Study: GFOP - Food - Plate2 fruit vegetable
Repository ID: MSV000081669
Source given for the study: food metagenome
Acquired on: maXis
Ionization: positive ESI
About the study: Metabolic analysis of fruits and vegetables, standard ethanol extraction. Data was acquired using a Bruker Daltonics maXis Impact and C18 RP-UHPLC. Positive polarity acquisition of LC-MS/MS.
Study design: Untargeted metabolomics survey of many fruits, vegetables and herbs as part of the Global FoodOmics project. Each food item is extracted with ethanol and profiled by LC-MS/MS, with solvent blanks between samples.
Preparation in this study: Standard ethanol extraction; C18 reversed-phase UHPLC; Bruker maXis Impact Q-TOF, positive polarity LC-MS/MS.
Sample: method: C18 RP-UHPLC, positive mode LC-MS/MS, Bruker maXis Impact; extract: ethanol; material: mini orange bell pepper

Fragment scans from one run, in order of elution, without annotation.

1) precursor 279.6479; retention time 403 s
86.0967;198, 104.1081;336, 124.9992;594, 131.0045;143, 136.9305;169, 149.0188;96, 154.9412;155, 162.9471;113, 172.9506;121, 180.9575;171, 181.0276;170, 184.0734;999, 190.9656;80, 198.9681;98, 216.9794;156, 228.9759;70, 240.1000;279, 257.1077;114, 258.0486;73

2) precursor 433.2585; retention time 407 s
95.0868;68, 107.0879;63, 109.1035;73, 137.1346;54, 147.0447;999, 148.0478;129, 165.0536;255, 209.1546;66, 215.1797;94, 251.2052;104

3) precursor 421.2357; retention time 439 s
146.9838;319, 203.0461;65, 221.0550;226, 285.1128;49, 321.1444;552, 322.1473;93, 419.1824;432, 421.2330;999

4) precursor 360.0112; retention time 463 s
106.0863;66, 340.3556;135, 358.3706;999

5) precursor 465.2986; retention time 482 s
97.1003;56, 98.9862;83, 109.1032;84, 121.1004;53, 127.0164;139, 135.1165;64, 149.1320;56, 155.0097;88, 183.0377;53, 201.0483;52, 339.2893;999, 340.2945;282, 341.2981;60

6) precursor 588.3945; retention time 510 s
86.0049;92, 97.0104;87, 132.0104;530, 137.0990;81, 198.1525;107, 211.1336;80, 212.1104;594, 213.1147;82, 230.1196;468, 231.1248;112, 254.1768;188, 258.1163;999, 259.1187;92, 276.1303;109, 313.2745;524, 314.2778;140, 332.1560;289, 350.1642;812, 351.1660;199, 411.3604;305, 570.3835;129, 588.3956;975

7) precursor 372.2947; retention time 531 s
83.0858;53, 86.9927;21, 87.0274;51, 88.0412;22, 95.0875;55, 97.1026;48, 101.0421;45, 105.0021;41, 109.1026;59, 116.0534;58, 268.3016;999, 269.3038;170, 280.3006;35, 283.2484;103, 292.3030;57, 309.2614;48, 326.2879;545, 327.2899;90, 328.2843;26, 355.2647;75, 372.2957;709

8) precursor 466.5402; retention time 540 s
71.0858;45, 341.3063;101, 466.5380;999

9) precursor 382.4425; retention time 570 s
382.4418;999

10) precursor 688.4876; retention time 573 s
117.0939;83, 289.0527;63, 337.1139;61, 389.2541;93, 447.2935;88, 505.3327;63, 508.4810;170, 509.4808;87, 563.3829;61, 641.4414;82, 679.4710;55, 685.4313;999, 686.4394;385

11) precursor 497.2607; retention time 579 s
107.0848;24, 121.1020;38, 157.0168;33, 167.0091;25, 169.0167;32, 174.9888;26, 176.9763;37, 179.0434;22, 185.0161;34, 189.0070;41, 191.0004;24, 191.0345;24, 223.0266;22, 225.0439;26, 229.1473;22, 267.0871;23, 332.1583;103, 333.1561;27, 335.2623;54, 337.1472;28, 494.5681;999, 495.5728;566

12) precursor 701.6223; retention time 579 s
145.1005;49, 159.1193;49, 262.2564;71, 355.3000;129, 384.3266;999, 385.3303;372, 386.3345;66, 401.3558;602, 402.3578;116, 573.4888;58, 575.5045;52, 665.6026;339, 666.6045;230, 667.6035;46, 698.4705;95, 698.9736;142, 699.4747;206

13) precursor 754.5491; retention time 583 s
184.0726;73, 631.5721;13, 752.4761;11, 754.5478;999

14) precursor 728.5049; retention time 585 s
245.2328;50, 261.2243;72, 262.2556;110, 263.2420;66, 272.2601;102, 280.2655;178, 285.2415;110, 286.2454;62, 298.2749;140, 335.2639;102, 337.1077;227, 338.1057;47, 447.2921;56, 534.4884;52, 552.5021;489, 553.5041;148, 570.5084;240, 571.5217;54, 599.5104;119, 600.5103;59, 603.5438;91, 728.4992;999

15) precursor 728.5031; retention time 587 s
95.0876;52, 115.0749;47, 260.2354;51, 261.2249;54, 262.2551;61, 280.2649;87, 285.2430;121, 307.2325;48, 335.2662;71, 336.2601;52, 337.1052;897, 338.1077;141, 534.4823;61, 552.5055;187, 570.5068;80, 599.4988;66, 600.5096;78, 601.5261;65, 603.5443;75, 728.4986;999

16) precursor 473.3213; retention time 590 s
249.0679;189, 250.0727;56, 305.1327;570, 306.1384;53, 361.1107;29, 361.1954;999, 362.1997;304, 363.2016;42, 417.2591;154, 418.2567;37, 471.3652;28

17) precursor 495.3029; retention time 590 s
242.2836;120, 492.5491;130, 493.2327;112, 495.3020;999

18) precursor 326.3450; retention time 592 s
116.9739;69, 233.9041;49, 266.2801;44, 284.2961;999, 285.2989;262, 324.3267;99, 326.3432;127

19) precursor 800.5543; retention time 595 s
184.0768;51, 233.2277;42, 245.2254;30, 250.2554;71, 262.2541;999, 263.2576;168, 272.2565;46, 280.2660;107, 504.4823;43, 516.4805;254, 517.4841;118, 518.4945;123, 519.4980;52, 534.4896;129, 535.4883;36, 617.4549;37, 736.5466;49, 782.5417;97, 783.5432;68, 796.5115;70, 797.5150;102, 798.5359;31

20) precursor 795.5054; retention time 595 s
184.0766;41, 245.2272;42, 250.2539;49, 262.2539;790, 263.2598;54, 272.2613;45, 280.2656;71, 337.1098;43, 516.4807;324, 517.2787;133, 518.4963;42, 519.2941;117, 520.3025;58, 534.4972;65, 613.4793;59, 617.4529;43, 736.5399;474, 737.5371;153, 782.5522;80, 793.4913;74, 795.5054;999

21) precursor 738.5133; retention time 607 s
95.0869;22, 109.1022;28, 121.1013;29, 135.1172;38, 261.2234;30, 263.2393;43, 304.2654;26, 306.2813;28, 335.2617;25, 337.2760;31, 597.4910;999, 598.4948;436, 599.4980;85

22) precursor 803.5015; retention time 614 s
135.1183;52, 184.0759;110, 227.0450;46, 261.2244;50, 333.1341;48, 335.2581;282, 336.2674;85, 497.3153;182, 519.2994;62, 520.2993;117, 521.2988;169, 522.3123;48, 799.5277;999, 800.4287;66, 800.5283;804, 801.4246;49, 801.5342;219

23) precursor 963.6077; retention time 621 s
335.2570;36, 336.2688;27, 339.2888;20, 681.3424;24, 797.5184;75, 801.5596;26, 963.6087;999

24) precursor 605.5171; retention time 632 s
95.0867;75, 107.0849;75, 109.1030;169, 123.1185;70, 135.1185;104, 147.1161;70, 149.1316;93, 159.1157;74, 163.1497;91, 243.2166;98, 247.2071;109, 261.2249;414, 262.2289;160, 275.2018;90, 313.2791;67, 327.2917;999, 328.2926;205, 335.2610;837, 336.2625;192, 341.3039;98, 587.5081;211, 588.5165;78

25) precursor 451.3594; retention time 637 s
147.0472;43, 157.0653;49, 159.0822;40, 171.0817;102, 185.0955;119, 187.0764;999, 188.0788;119, 197.0976;101, 199.0770;194, 209.0953;47, 213.0924;185, 223.1156;83, 226.0976;41, 227.1061;185, 237.1328;114, 241.1267;65, 269.1473;40, 297.1862;67, 311.2032;41, 436.3406;57, 449.2002;60, 451.3599;149

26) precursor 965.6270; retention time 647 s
335.2575;15, 336.2584;11, 341.3110;29, 342.3108;22, 358.1433;10, 602.5200;9, 681.3458;25, 682.3442;8, 687.3927;11, 688.3912;8, 965.6222;999

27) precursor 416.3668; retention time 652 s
122.0727;54, 123.0810;31, 149.0968;31, 150.0686;451, 151.0759;999, 152.0818;130, 163.0761;34, 177.0919;74, 191.1076;251, 192.1117;46, 205.1229;24, 416.3682;425

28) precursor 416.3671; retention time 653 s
107.0502;25, 122.0734;43, 123.0814;40, 135.0811;22, 150.0689;376, 151.0762;999, 152.0809;125, 163.0768;43, 164.0834;36, 177.0921;68, 191.1085;226, 192.1127;25, 205.1242;26, 416.3679;286

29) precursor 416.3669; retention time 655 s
122.0737;35, 123.0817;33, 135.0817;30, 138.0634;24, 145.1014;22, 149.0983;24, 150.0395;22, 150.0704;258, 151.0767;999, 152.0805;133, 153.0856;28, 163.0756;73, 177.0940;55, 191.1068;272, 192.1096;38, 205.1215;26, 414.3314;31, 416.3669;261

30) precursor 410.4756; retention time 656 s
81.0726;31, 95.0872;40, 109.1034;40, 123.1170;39, 137.1340;101, 149.1344;49, 151.0753;50, 186.2203;31, 368.3903;33, 410.4751;999

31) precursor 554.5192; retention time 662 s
252.2710;186, 264.2719;999, 265.2742;271, 282.2826;227, 506.5037;44, 518.4869;60, 536.4995;46, 551.3634;44, 551.6378;119

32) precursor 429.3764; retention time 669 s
135.0816;27, 136.0890;35, 137.0969;47, 149.0973;73, 163.1130;86, 164.0844;206, 165.0921;999, 166.0959;95, 175.1132;26, 177.0924;102, 191.1081;88, 201.1289;21, 205.1238;134, 219.1397;52, 233.1549;27, 429.3764;79

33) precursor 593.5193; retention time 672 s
83.0865;24, 95.0879;56, 97.1032;23, 109.1037;63, 121.1018;47, 123.1185;69, 133.1038;34, 135.1192;28, 137.1334;36, 147.1172;33, 163.1495;29, 239.2395;63, 245.2274;55, 257.2507;24, 263.2395;141, 264.2433;42, 313.2767;999, 314.2789;190, 337.2766;716, 338.2783;163, 575.5071;224, 576.5133;89

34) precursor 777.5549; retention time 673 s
148.9984;19, 184.0753;84, 313.2750;19, 335.2595;34, 337.2748;83, 338.2896;19, 339.2949;55, 340.2916;22, 341.3055;22, 497.2892;28, 497.3190;61, 521.3143;83, 522.3112;25, 601.5168;48, 602.5291;20, 638.4908;24, 777.5561;999

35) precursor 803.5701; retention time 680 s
335.2628;23, 341.3050;12, 497.3113;13, 519.2958;116, 520.3065;32, 525.3453;67, 526.3547;18, 799.4938;12, 800.4940;23, 803.5700;999

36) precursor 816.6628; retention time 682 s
245.2272;37, 250.2591;22, 262.2551;211, 263.2400;90, 280.2655;297, 281.2680;53, 298.2760;181, 316.2871;73, 356.3537;95, 357.3601;34, 398.3699;34, 600.5769;36, 618.5851;154, 619.5902;69, 636.5971;999, 637.6019;454, 638.6080;79, 654.6091;571, 655.6127;277, 656.6152;60, 814.5378;44, 815.0443;45

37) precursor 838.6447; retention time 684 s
510.2964;6, 636.5873;9, 835.6093;6, 838.6470;999

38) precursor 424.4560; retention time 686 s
88.0788;6, 172.1737;16, 200.2032;124, 201.2047;24, 228.2345;23, 256.2660;47, 257.2706;9, 270.2837;6, 424.4557;999

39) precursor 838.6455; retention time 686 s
637.5974;6, 835.6099;6, 838.6467;999

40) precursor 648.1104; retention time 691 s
157.1239;27, 313.2010;28, 337.1072;638, 338.1124;90, 351.2256;37, 371.2491;27, 389.2633;38, 409.2693;33, 438.2916;55, 467.3193;38, 505.3359;45, 510.3318;29, 539.3486;32, 621.4228;32, 622.4389;40, 632.0842;52, 632.4097;27, 648.1085;999

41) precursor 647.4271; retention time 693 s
337.1062;772, 389.2539;108, 467.3137;74, 525.3564;96, 587.4697;199, 588.4698;85, 621.4189;76, 632.0939;224, 632.4269;83, 647.4282;999

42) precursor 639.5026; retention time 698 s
337.2815;84, 338.2826;51, 359.2618;57, 639.5032;999

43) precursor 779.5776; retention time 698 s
184.0741;151, 185.0789;25, 313.2757;21, 497.3158;101, 498.3156;34, 523.3338;80, 524.3388;21, 779.5721;999

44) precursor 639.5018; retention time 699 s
283.2680;49, 337.2786;68, 338.2772;48, 637.3964;50, 639.5012;999

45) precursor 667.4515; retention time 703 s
135.9705;38, 409.2686;54, 447.2991;54, 458.3026;40, 533.3585;39, 649.4119;68, 651.4474;42, 651.7770;63, 665.5432;65, 667.4500;999

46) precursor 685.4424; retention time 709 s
553.3494;6, 609.4075;5, 665.4639;5, 685.4420;999

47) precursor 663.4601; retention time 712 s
87.0477;30, 133.0885;29, 136.0647;46, 147.1114;29, 307.1112;38, 383.1383;87, 439.2093;282, 440.2135;94, 495.2713;999, 496.2750;323, 497.2765;56, 551.3328;674, 552.3395;316, 553.3606;32, 607.3959;400, 608.4039;239, 609.4102;66, 663.4589;120

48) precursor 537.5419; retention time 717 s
281.2968;131, 282.2818;999, 283.2848;200, 299.3087;212, 300.3115;66, 426.8022;22, 535.3272;88, 537.5403;43

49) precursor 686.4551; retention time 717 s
394.2446;40, 452.2897;44, 475.2990;47, 533.3340;55, 591.3807;54, 627.5039;44, 670.7850;62, 686.4561;999

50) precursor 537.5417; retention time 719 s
281.2974;146, 282.2822;999, 283.2853;201, 299.3081;204, 300.3123;46, 535.3326;67, 537.5404;35

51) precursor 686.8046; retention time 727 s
380.2451;62, 438.2946;56, 438.7984;53, 615.5027;530, 616.5059;340, 617.5101;161, 686.8056;999

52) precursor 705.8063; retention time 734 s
365.1365;76, 394.2476;41, 423.2683;62, 481.3059;62, 641.5338;50, 690.1268;43, 705.8043;999

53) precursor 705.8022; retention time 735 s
365.1383;70, 417.2483;50, 423.2676;72, 452.2961;97, 452.7839;56, 539.3504;73, 568.3746;50, 591.3723;58, 641.5132;109, 642.5304;56, 690.1301;76, 690.4648;88, 690.8002;56, 705.8042;999

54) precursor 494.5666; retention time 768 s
491.3076;22, 492.3019;28, 494.5676;999

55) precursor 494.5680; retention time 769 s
491.3062;33, 494.5679;999

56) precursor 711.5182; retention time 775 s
341.3022;43, 643.4532;80, 643.5293;999, 644.5318;712, 645.5267;46, 709.5711;41

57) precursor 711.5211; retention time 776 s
643.5277;999, 644.5332;423, 645.5308;115, 709.5712;50

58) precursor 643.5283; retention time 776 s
123.1144;66, 580.4864;55, 598.4993;452, 599.5051;185, 640.3979;96, 640.9183;130, 643.5282;999
